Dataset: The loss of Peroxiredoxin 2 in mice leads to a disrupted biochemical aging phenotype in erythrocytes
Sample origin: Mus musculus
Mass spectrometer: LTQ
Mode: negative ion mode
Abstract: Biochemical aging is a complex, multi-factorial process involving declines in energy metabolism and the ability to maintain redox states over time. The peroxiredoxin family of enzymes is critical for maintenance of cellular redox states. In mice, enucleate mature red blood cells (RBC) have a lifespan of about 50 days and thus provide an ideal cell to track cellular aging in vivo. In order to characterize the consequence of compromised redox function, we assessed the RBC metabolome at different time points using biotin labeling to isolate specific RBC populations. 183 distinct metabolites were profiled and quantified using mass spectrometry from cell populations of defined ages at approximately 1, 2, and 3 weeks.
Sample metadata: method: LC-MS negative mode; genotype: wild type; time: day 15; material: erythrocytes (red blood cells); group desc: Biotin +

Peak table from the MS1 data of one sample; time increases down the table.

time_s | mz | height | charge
229 | 266.6 | 1.6e3 | -
229 | 401.0 | 1.4e3 | -
229 | 390.0 | 1.3e3 | -
229 | 500.2 | 2.0e3 | -
229 | 222.1 | 1.7e3 | -
229 | 326.5 | 1.6e3 | -
229 | 454.3 | 1.5e3 | -
229 | 504.3 | 1.5e3 | -
229 | 303.1 | 1.3e3 | -
229 | 370.6 | 1.3e3 | -
229 | 218.2 | 1.3e3 | -
229 | 518.3 | 1.1e3 | -
230 | 281.2 | 1.2e4 | 1
230 | 312.5 | 3.0e3 | -
230 | 204.2 | 2.6e3 | -
230 | 440.0 | 2.0e3 | -
230 | 482.1 | 1.4e3 | -
230 | 522.2 | 1.3e3 | -
230 | 280.4 | 1.3e3 | -
230 | 497.7 | 1.0e3 | -
230 | 454.0 | 9.7e2 | -
230 | 316.9 | 3.6e3 | -
230 | 314.9 | 1.3e3 | -
230 | 142.2 | 1.2e3 | -
230 | 111.2 | 3.1e3 | -
230 | 194.4 | 1.5e3 | -
230 | 562.2 | 1.1e3 | -
230 | 324.9 | 1.1e3 | -
230 | 444.1 | 1.0e3 | -
230 | 601.4 | 1.0e3 | 1
230 | 637.3 | 1.0e3 | -
231 | 434.0 | 1.6e3 | -
231 | 373.6 | 1.5e3 | -
231 | 560.0 | 1.5e3 | 1
231 | 370.1 | 1.2e3 | -
231 | 403.1 | 1.7e3 | -
231 | 496.4 | 1.0e3 | -
231 | 568.3 | 9.8e2 | -
232 | 264.5 | 1.6e3 | -
232 | 426.5 | 1.4e3 | -
